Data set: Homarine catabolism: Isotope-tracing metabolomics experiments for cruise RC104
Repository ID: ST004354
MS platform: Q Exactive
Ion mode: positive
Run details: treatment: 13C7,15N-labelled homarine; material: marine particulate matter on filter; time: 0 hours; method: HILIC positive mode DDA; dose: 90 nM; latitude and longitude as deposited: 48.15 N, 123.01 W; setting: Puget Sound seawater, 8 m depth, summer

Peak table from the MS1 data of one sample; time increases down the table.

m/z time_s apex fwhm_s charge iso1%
195.1227 21 7.5e3 13 - -
195.1226 36 6.7e3 8 - -
195.1227 39 7.6e3 18 - -
139.0501 41 7.6e3 19 - -
213.0945 48 8.6e3 36 - -
124.0414 50 2.1e4 24 - -
195.1227 60 7.8e3 13 - -
139.0502 68 7.0e3 37 - -
124.0438 73 7.1e3 36 - -
213.0946 73 6.6e3 22 - -
293.1906 79 8.9e3 22 - -
165.0702 81 1.0e4 27 - -
473.2646 81 9.6e3 16 - -
442.3373 81 9.3e3 18 - -
596.3275 81 9.1e3 16 - -
312.1341 81 6.8e3 9 - -
83.0561 82 1.3e4 59 - -
378.1909 82 7.6e3 15 - -
243.1827 84 3.7e4 33 2 32
460.2690 84 2.4e4 19 - -
230.0633 84 1.4e4 14 - -
365.2001 84 1.3e4 27 - -
586.2705 84 1.0e4 22 - -
415.2112 85 2.9e4 30 1 28
310.0200 85 2.3e4 11 - -
536.2701 85 1.2e4 28 - -
338.2533 85 1.2e4 24 - -
83.0658 85 1.1e4 69 - -
273.1847 87 1.8e4 28 - -
294.1234 87 1.5e4 12 - -
382.2796 87 1.2e4 27 - -
564.3012 87 1.2e4 24 - -
464.2125 87 8.2e3 24 - -
406.2221 87 7.3e3 16 - -
640.3170 87 6.6e3 16 - -
299.1613 88 1.1e4 9 - -
476.2489 88 7.5e3 12 - -
396.2953 88 7.5e3 15 - -
336.2530 88 7.0e3 8 - -
384.2952 90 4.9e4 28 1 18
338.2169 90 2.4e4 31 - -
324.2166 90 1.9e4 37 - -
409.2258 90 1.4e4 30 - -
494.2594 90 1.1e4 21 - -
367.2687 90 1.1e4 21 - -
307.1900 90 9.4e3 19 - -
266.2324 90 8.7e3 16 - -
586.3065 90 8.6e3 18 - -
642.3328 90 7.9e3 13 - -
177.0545 91 3.9e4 28 - -
223.0963 91 3.6e4 37 - -
434.2380 91 3.1e4 25 - -
352.2478 91 2.9e4 18 - -
307.2265 91 2.9e4 18 - -
370.2949 91 2.4e4 19 - -
325.2367 91 2.3e4 22 - -
249.2058 91 1.7e4 30 - -
380.2792 91 1.3e4 21 - -
299.2003 91 1.3e4 33 - -
612.3226 91 1.2e4 30 - -
466.2644 91 1.2e4 21 - -
216.0963 91 1.0e4 10 - -
291.1952 91 8.9e3 15 - -
249.1847 91 8.5e3 19 - -
366.2484 91 8.2e3 16 - -
267.1952 91 7.6e3 7 - -
654.3329 91 6.6e3 16 - -
338.1442 93 2.6e4 13 - -
280.1752 93 2.3e4 34 - -
346.1857 93 1.9e4 38 - -
247.1691 93 1.7e4 22 - -
406.2431 93 1.2e4 27 - -
582.2752 93 1.2e4 21 - -
394.2585 93 1.0e4 16 - -
191.1640 93 9.0e3 15 - -
247.1651 93 9.0e3 24 - -
480.2437 94 3.3e4 28 - -
263.1488 94 2.7e4 19 - -
326.2322 94 1.9e4 24 - -
378.2118 94 1.7e4 41 - -
140.0106 94 1.5e4 27 - -
512.2699 94 1.5e4 33 - -
610.3067 94 1.2e4 25 - -
251.0465 94 1.1e4 12 - -
327.1410 94 1.0e4 18 - -
366.2270 94 9.8e3 25 - -
462.2334 94 9.2e3 12 - -
333.2057 94 8.7e3 18 - -
277.1796 94 7.1e3 15 - -
368.2642 94 6.5e3 13 - -
324.2013 96 4.3e4 30 - -
496.2750 96 4.3e4 21 1 27
524.2700 96 2.7e4 34 - -
410.2017 96 2.6e4 18 - -
452.2487 96 2.4e4 39 - -
318.1544 96 1.9e4 35 - -
478.2644 96 1.9e4 32 - -
538.2856 96 1.6e4 31 - -
396.2741 96 1.4e4 27 - -
464.2489 96 1.4e4 28 - -
412.2689 96 1.3e4 42 - -
249.1694 96 1.3e4 25 - -
433.2065 96 1.2e4 18 - -
508.2751 96 1.2e4 27 - -
528.2650 96 1.2e4 25 - -
263.1640 96 1.1e4 25 - -
473.1990 96 1.1e4 13 - -
330.2636 96 1.1e4 38 - -
315.1952 96 1.1e4 22 - -
398.2744 96 9.2e3 13 - -
408.2386 96 7.9e3 7 - -
265.1797 96 7.8e3 15 - -
368.2276 97 3.8e4 21 - -
406.2066 97 2.9e4 30 - -
452.2123 97 2.7e4 28 - -
510.2545 97 1.7e4 31 - -
340.2326 97 1.3e4 27 - -
382.2221 97 1.2e4 22 - -
556.2961 97 1.2e4 25 - -
381.2310 97 1.1e4 9 - -
448.2175 97 1.0e4 25 - -
317.2107 97 1.0e4 25 - -
239.0887 97 9.6e3 7 - -
410.2532 97 9.2e3 19 - -
237.1483 97 9.1e3 24 - -
354.2483 97 8.6e3 19 - -
155.0702 99 4.7e4 24 - -
111.0443 99 3.2e4 27 - -
241.1068 99 2.8e4 25 - -
303.1435 99 2.2e4 33 - -
436.2175 99 1.8e4 44 - -
300.2166 99 1.7e4 28 - -
552.3012 99 1.7e4 28 - -
340.2115 99 1.6e4 30 - -
289.1795 99 1.3e4 27 - -
362.2171 99 1.2e4 25 - -
105.0338 99 1.1e4 19 - -
404.2275 99 1.0e4 25 - -
304.1388 99 9.6e3 15 - -
192.1381 99 7.9e3 18 - -
211.0964 100 3.0e4 22 - -
396.2224 100 2.6e4 27 - -
158.1539 100 2.2e4 30 - -
229.1990 100 2.1e4 40 - -
482.2593 100 2.0e4 34 - -
308.2064 100 2.0e4 31 - -
336.2012 100 2.0e4 27 - -
115.0756 100 1.9e4 28 - -
298.2010 100 1.8e4 29 - -
308.1390 100 1.7e4 19 - -
384.2378 100 1.7e4 34 - -
317.1592 100 1.6e4 24 - -
368.2428 100 1.6e4 28 - -
364.2325 100 1.5e4 28 - -
239.1276 100 1.3e4 38 - -
237.1330 100 1.3e4 9 - -
478.2280 100 1.3e4 15 - -
255.1588 100 1.3e4 30 - -
357.1515 100 1.3e4 16 - -
310.2301 100 1.3e4 19 - -
484.2385 100 1.3e4 27 - -
466.2281 100 1.2e4 9 - -
127.0754 100 1.1e4 32 - -
225.1483 100 1.0e4 10 - -
506.2594 100 9.9e3 18 - -
191.1277 100 9.9e3 10 - -
362.1805 100 9.7e3 25 - -
328.2115 100 9.3e3 15 - -
157.0859 100 7.6e3 6 - -
352.1962 102 4.7e4 25 - -
294.1909 102 3.6e4 24 - -
287.1122 102 3.4e4 22 - -
460.2757 102 3.1e4 21 - -
314.2169 102 3.1e4 19 - -
259.1174 102 3.0e4 31 - -
348.2013 102 2.8e4 40 - -
273.2534 102 2.7e4 35 - -
318.1908 102 2.2e4 31 - -
510.2907 102 2.1e4 28 - -
416.2486 102 1.9e4 21 - -
358.2432 102 1.7e4 22 - -
332.1700 102 1.3e4 27 - -
298.1857 102 1.1e4 15 - -
392.2275 102 1.1e4 22 - -
209.1171 102 1.1e4 35 - -
211.1692 102 1.1e4 36 - -
314.1958 102 1.1e4 40 - -
540.3011 102 1.1e4 22 - -
356.1911 102 1.1e4 24 - -
201.0756 102 1.0e4 19 - -
352.2326 102 9.8e3 13 - -
436.2539 102 9.3e3 21 - -
358.2221 102 8.3e3 12 - -
270.1908 103 4.1e4 21 - -
123.0805 103 3.4e4 35 - -
422.2381 103 2.8e4 28 - -
306.1908 103 2.7e4 28 - -
366.2119 103 2.6e4 31 - -
149.0596 103 2.3e4 27 - -
253.1643 103 1.9e4 21 - -
